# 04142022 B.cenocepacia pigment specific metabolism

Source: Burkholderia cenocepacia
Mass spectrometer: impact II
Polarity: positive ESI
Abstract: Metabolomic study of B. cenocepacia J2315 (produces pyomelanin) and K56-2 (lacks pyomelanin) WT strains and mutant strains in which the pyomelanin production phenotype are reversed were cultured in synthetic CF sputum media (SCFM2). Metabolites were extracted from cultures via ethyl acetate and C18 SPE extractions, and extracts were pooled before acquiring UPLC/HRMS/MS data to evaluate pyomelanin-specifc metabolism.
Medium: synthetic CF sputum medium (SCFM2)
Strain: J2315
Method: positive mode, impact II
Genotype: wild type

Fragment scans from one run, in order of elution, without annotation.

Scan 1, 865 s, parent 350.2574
112.0271; 0.556 / 121.0325; 0.168 / 131.0008; 0.278 / 231.1413; 0.351 / 295.1927; 0.170 / 350.2581; 1.000

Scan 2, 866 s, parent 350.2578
112.0273; 0.945 / 131.0015; 0.323 / 231.1431; 0.397 / 350.2581; 1.000

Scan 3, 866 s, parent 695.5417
353.2658; 0.204 / 354.2704; 0.040 / 365.1954; 0.020 / 365.2664; 1.000 / 366.2696; 0.191 / 367.2751; 0.031

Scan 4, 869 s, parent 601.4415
123.0664; 0.051 / 291.1454; 1.000 / 292.1486; 0.143 / 541.4122; 0.328 / 542.4121; 0.119 / 601.4429; 0.076

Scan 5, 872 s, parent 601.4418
123.0654; 0.041 / 291.1451; 1.000 / 292.1481; 0.135 / 541.4102; 0.453 / 542.4128; 0.142 / 601.4404; 0.097

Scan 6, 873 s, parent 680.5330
231.1425; 0.046 / 350.2582; 0.210 / 350.7594; 0.084 / 351.2606; 0.024 / 353.2659; 1.000 / 354.2695; 0.210 / 515.3951; 0.120 / 515.8973; 0.073 / 516.3978; 0.026

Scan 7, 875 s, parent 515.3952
112.0274; 0.377 / 131.0006; 0.153 / 223.0486; 0.213 / 231.1431; 0.432 / 240.1479; 0.067 / 295.1945; 0.123 / 313.2057; 0.140 / 313.2709; 0.061 / 331.2162; 0.160 / 350.2578; 1.000 / 350.7588; 0.411 / 351.2616; 0.109 / 387.2413; 0.165 / 515.3941; 0.415

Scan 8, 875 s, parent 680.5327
231.1426; 0.043 / 350.2575; 0.198 / 350.7595; 0.090 / 351.2609; 0.021 / 353.2657; 1.000 / 354.2691; 0.208 / 515.3950; 0.110 / 515.8970; 0.070 / 516.3981; 0.025

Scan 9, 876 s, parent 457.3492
130.0638; 0.052 / 144.0805; 0.075 / 168.0809; 0.092 / 382.3466; 0.057 / 438.3364; 0.137 / 439.3405; 0.061 / 455.3618; 0.096 / 457.3500; 1.000

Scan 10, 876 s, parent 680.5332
231.1430; 0.039 / 350.2578; 0.206 / 350.7592; 0.081 / 351.2610; 0.021 / 353.2659; 1.000 / 354.2695; 0.218 / 515.3956; 0.104 / 515.8966; 0.073 / 516.3978; 0.024

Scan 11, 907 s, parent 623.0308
289.9420; 0.241 / 331.9541; 0.250 / 351.9598; 0.259 / 393.9702; 0.383 / 413.9769; 0.205 / 455.9883; 0.324 / 475.9930; 0.298 / 477.9897; 0.373 / 540.0059; 0.823 / 558.0215; 0.274 / 623.0303; 1.000

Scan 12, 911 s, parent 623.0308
125.9905; 0.127 / 269.9374; 0.205 / 289.9438; 0.186 / 331.9556; 0.244 / 393.9717; 0.395 / 413.9794; 0.236 / 415.9743; 0.278 / 455.9851; 0.246 / 475.9929; 0.301 / 477.9895; 0.438 / 540.0046; 0.791 / 558.0168; 0.204 / 623.0302; 1.000

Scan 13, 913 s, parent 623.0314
289.9442; 0.137 / 331.9531; 0.257 / 351.9609; 0.215 / 373.9645; 0.136 / 393.9694; 0.296 / 413.9765; 0.250 / 415.9725; 0.207 / 455.9852; 0.283 / 475.9915; 0.323 / 477.9908; 0.384 / 540.0054; 0.730 / 558.0147; 0.240 / 623.0328; 1.000

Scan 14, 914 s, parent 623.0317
331.9522; 0.215 / 351.9621; 0.168 / 393.9715; 0.361 / 413.9761; 0.280 / 415.9733; 0.207 / 455.9878; 0.258 / 475.9953; 0.358 / 477.9912; 0.505 / 540.0081; 0.762 / 558.0159; 0.355 / 623.0323; 1.000

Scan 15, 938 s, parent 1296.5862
659.2863; 1.000 / 659.7869; 0.027 / 660.2896; 0.365 / 661.2932; 0.081 / 977.4344; 0.161 / 977.9357; 0.177 / 978.4379; 0.085 / 978.9404; 0.048 / 1296.5872; 0.504

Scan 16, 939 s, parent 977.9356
659.2862; 0.973 / 660.2902; 0.350 / 661.2938; 0.074 / 974.9310; 0.040 / 977.9367; 1.000

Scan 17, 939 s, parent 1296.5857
659.2869; 1.000 / 659.7894; 0.026 / 660.2903; 0.342 / 661.2949; 0.067 / 977.4344; 0.160 / 977.9363; 0.170 / 978.4380; 0.091 / 978.9399; 0.032 / 1296.5864; 0.455

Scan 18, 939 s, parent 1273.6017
525.1803; 0.026 / 581.2425; 0.402 / 582.2458; 0.115 / 583.2477; 0.027 / 637.3045; 1.000 / 638.3077; 0.346 / 639.3117; 0.061 / 1273.6001; 0.654

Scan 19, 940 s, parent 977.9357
659.2869; 1.000 / 660.2900; 0.378 / 661.2922; 0.081 / 977.9357; 0.909

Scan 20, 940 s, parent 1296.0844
659.2866; 1.000 / 659.7873; 0.030 / 660.2903; 0.328 / 661.2937; 0.069 / 977.4337; 0.130 / 977.9352; 0.142 / 978.4361; 0.077 / 978.9379; 0.033 / 1296.0839; 0.255

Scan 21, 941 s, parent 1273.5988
581.2435; 0.151 / 582.2468; 0.039 / 637.3054; 1.000 / 638.3091; 0.341 / 639.3110; 0.064 / 1273.6030; 0.574

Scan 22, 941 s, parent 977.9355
637.3059; 0.024 / 659.2864; 1.000 / 659.7881; 0.022 / 660.2900; 0.378 / 661.2935; 0.080 / 974.9293; 0.022 / 977.9366; 0.829

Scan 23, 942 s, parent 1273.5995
581.2437; 0.161 / 582.2462; 0.046 / 637.3049; 1.000 / 638.3081; 0.346 / 639.3112; 0.061 / 1273.6005; 0.638

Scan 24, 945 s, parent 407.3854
81.0177; 0.140 / 94.0256; 0.153 / 178.1200; 0.064 / 197.1760; 0.057 / 206.1518; 0.066 / 221.1752; 0.357 / 222.1814; 0.057 / 236.1611; 0.086 / 250.1777; 0.498 / 266.1728; 0.145 / 295.2602; 0.141 / 351.3234; 0.343 / 352.3269; 0.086 / 407.3859; 1.000

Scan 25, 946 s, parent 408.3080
81.0179; 0.308 / 94.0253; 0.163 / 150.0883; 0.097 / 164.1039; 0.098 / 178.1205; 0.109 / 221.1751; 0.641 / 222.1795; 0.132 / 236.1634; 0.117 / 250.1780; 1.000 / 266.1741; 0.246 / 295.2612; 0.256 / 351.3231; 0.479 / 352.3256; 0.084 / 406.2938; 0.098

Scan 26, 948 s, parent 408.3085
81.0177; 0.331 / 94.0255; 0.164 / 192.1353; 0.094 / 206.1516; 0.123 / 220.1672; 0.098 / 221.1751; 0.723 / 222.1796; 0.141 / 236.1622; 0.150 / 250.1782; 1.000 / 251.1811; 0.170 / 266.1730; 0.323 / 295.2605; 0.224 / 351.3250; 0.445 / 406.2927; 0.131

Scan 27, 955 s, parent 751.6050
381.2971; 0.183 / 382.3011; 0.037 / 393.2974; 1.000 / 394.3020; 0.195

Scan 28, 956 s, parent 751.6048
381.2971; 0.199 / 382.3029; 0.034 / 393.2979; 1.000 / 394.3011; 0.218 / 395.3025; 0.032

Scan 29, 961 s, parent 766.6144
81.0177; 0.325 / 94.0258; 0.159 / 178.1200; 0.107 / 206.1521; 0.115 / 220.1673; 0.146 / 221.1751; 0.697 / 222.1801; 0.168 / 236.1629; 0.214 / 250.1781; 1.000 / 251.1819; 0.116 / 266.1732; 0.278 / 362.3020; 0.127 / 408.3085; 0.532 / 409.3114; 0.113

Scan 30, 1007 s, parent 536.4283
277.2139; 0.107 / 291.2294; 0.066 / 292.2394; 0.062 / 293.2451; 0.046 / 319.2595; 0.086 / 324.2281; 0.106 / 347.2914; 0.114 / 415.3550; 0.105 / 416.3622; 0.091 / 417.3674; 0.053 / 419.3509; 0.113 / 489.4276; 0.372 / 490.4294; 0.093 / 536.4271; 1.000

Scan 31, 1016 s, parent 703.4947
184.0733; 0.096 / 304.2614; 0.049 / 563.5045; 0.150 / 703.4969; 1.000

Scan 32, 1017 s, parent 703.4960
95.0855; 0.046 / 184.0735; 0.096 / 304.2609; 0.062 / 563.5030; 0.160 / 564.5085; 0.049 / 703.4968; 1.000

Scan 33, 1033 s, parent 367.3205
254.1976; 0.271 / 255.2004; 0.091 / 310.2611; 0.624 / 311.2635; 0.140 / 367.3225; 1.000

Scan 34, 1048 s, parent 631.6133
320.2932; 0.236 / 321.2948; 0.060 / 334.3079; 1.000 / 335.3119; 0.185

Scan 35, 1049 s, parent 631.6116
320.2924; 0.233 / 321.2966; 0.049 / 334.3085; 1.000 / 335.3116; 0.209

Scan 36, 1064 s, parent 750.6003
301.1404; 0.151 / 360.3245; 0.032 / 413.2659; 1.000 / 414.2699; 0.251 / 415.2726; 0.027

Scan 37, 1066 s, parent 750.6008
189.0159; 0.027 / 301.1420; 0.131 / 360.3236; 0.022 / 413.2663; 1.000 / 414.2692; 0.215 / 415.2726; 0.031

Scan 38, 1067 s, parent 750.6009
189.0159; 0.028 / 301.1429; 0.101 / 360.3227; 0.025 / 413.2663; 1.000 / 414.2701; 0.229 / 415.2735; 0.027

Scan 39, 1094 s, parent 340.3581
88.0753; 0.466 / 340.3584; 1.000

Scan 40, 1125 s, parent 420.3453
114.0909; 0.080 / 122.0579; 0.223 / 127.1475; 0.046 / 149.0232; 0.275 / 420.3444; 1.000

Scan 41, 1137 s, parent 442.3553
91.0537; 1.000 / 92.0574; 0.052 / 196.1447; 0.032 / 198.1596; 0.020 / 294.2301; 0.025 / 350.2912; 0.085 / 351.2939; 0.023 / 442.3549; 0.472

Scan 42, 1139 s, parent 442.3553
91.0537; 1.000 / 92.0571; 0.076 / 350.2925; 0.098 / 351.2959; 0.023 / 442.3539; 0.444

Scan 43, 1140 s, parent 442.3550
91.0538; 1.000 / 92.0575; 0.069 / 196.1446; 0.025 / 350.2927; 0.093 / 351.2954; 0.025 / 442.3539; 0.457

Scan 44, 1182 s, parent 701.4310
226.9511; 0.039 / 701.4296; 1.000

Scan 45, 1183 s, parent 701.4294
226.9524; 0.056 / 701.4288; 1.000

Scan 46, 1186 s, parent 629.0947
627.3202; 0.053 / 629.0933; 1.000

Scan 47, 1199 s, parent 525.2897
184.8892; 0.030 / 525.2888; 1.000

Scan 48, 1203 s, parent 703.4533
226.9536; 0.024 / 703.4539; 1.000

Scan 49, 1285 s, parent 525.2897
228.2310; 0.028 / 256.2623; 0.034 / 270.3159; 0.029 / 480.5138; 0.174 / 481.5186; 0.079 / 525.2884; 1.000

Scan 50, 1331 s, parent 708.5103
439.2039; 0.206 / 440.2048; 0.064 / 495.2664; 1.000 / 496.2684; 0.266 / 551.3293; 0.471 / 552.3321; 0.166 / 607.3893; 0.151 / 663.4524; 0.699 / 664.4562; 0.288 / 665.4611; 0.066 / 706.1484; 0.207 / 706.4835; 0.319 / 706.8156; 0.190 / 708.5100; 0.966

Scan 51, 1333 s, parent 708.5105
439.2047; 0.243 / 440.2067; 0.064 / 495.2668; 1.000 / 496.2697; 0.275 / 551.3290; 0.422 / 552.3326; 0.165 / 607.3928; 0.121 / 608.3931; 0.052 / 663.4536; 0.479 / 664.4576; 0.190 / 706.1503; 0.106 / 706.4839; 0.134 / 706.8190; 0.095 / 708.5118; 0.638

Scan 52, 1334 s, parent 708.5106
439.2033; 0.305 / 440.2073; 0.068 / 495.2667; 1.000 / 496.2702; 0.294 / 551.3292; 0.470 / 552.3331; 0.185 / 607.3928; 0.126 / 663.4530; 0.487 / 664.4556; 0.193 / 665.4625; 0.053 / 706.1442; 0.071 / 706.4788; 0.061 / 706.8152; 0.057 / 708.5109; 0.703

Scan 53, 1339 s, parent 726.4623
685.4343; 1.000 / 686.4387; 0.468 / 687.4418; 0.109

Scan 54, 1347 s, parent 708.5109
383.1412; 0.029 / 439.2043; 0.259 / 440.2097; 0.068 / 495.2660; 1.000 / 496.2689; 0.306 / 497.2719; 0.048 / 551.3287; 0.478 / 552.3309; 0.170 / 607.3904; 0.129 / 608.3942; 0.048 / 663.4525; 0.614 / 664.4549; 0.267 / 665.4586; 0.050 / 708.5095; 0.881

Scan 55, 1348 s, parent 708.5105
383.1416; 0.041 / 439.2029; 0.256 / 440.2079; 0.061 / 495.2654; 1.000 / 496.2677; 0.287 / 497.2741; 0.047 / 551.3279; 0.471 / 552.3320; 0.173 / 607.3904; 0.130 / 608.3927; 0.053 / 663.4518; 0.610 / 664.4553; 0.248 / 665.4607; 0.044 / 708.5092; 0.846

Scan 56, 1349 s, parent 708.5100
383.1402; 0.042 / 439.2018; 0.278 / 440.2076; 0.060 / 495.2643; 1.000 / 496.2686; 0.279 / 497.2720; 0.042 / 551.3267; 0.517 / 552.3310; 0.193 / 607.3886; 0.154 / 608.3930; 0.064 / 663.4509; 0.657 / 664.4540; 0.306 / 665.4601; 0.060 / 708.5078; 0.905

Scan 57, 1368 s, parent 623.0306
393.9735; 0.367 / 475.9950; 0.475 / 477.9900; 0.460 / 540.0102; 0.775 / 623.0327; 1.000

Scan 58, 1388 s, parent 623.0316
125.9905; 0.139 / 269.9378; 0.120 / 289.9425; 0.148 / 331.9544; 0.215 / 351.9610; 0.167 / 393.9704; 0.386 / 413.9768; 0.201 / 415.9734; 0.210 / 455.9879; 0.239 / 475.9943; 0.250 / 477.9897; 0.381 / 540.0071; 0.729 / 558.0146; 0.203 / 623.0334; 1.000

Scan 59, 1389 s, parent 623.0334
289.9424; 0.123 / 291.9392; 0.123 / 331.9535; 0.278 / 351.9606; 0.207 / 393.9713; 0.363 / 413.9771; 0.245 / 415.9712; 0.200 / 455.9882; 0.269 / 457.9862; 0.135 / 475.9928; 0.293 / 477.9888; 0.497 / 540.0066; 0.787 / 558.0175; 0.358 / 623.0322; 1.000

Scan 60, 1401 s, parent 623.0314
125.9907; 0.099 / 289.9446; 0.128 / 331.9548; 0.205 / 351.9601; 0.140 / 393.9711; 0.344 / 413.9762; 0.256 / 415.9717; 0.220 / 455.9872; 0.263 / 475.9950; 0.273 / 477.9897; 0.353 / 540.0059; 0.693 / 541.0084; 0.108 / 558.0161; 0.255 / 623.0316; 1.000
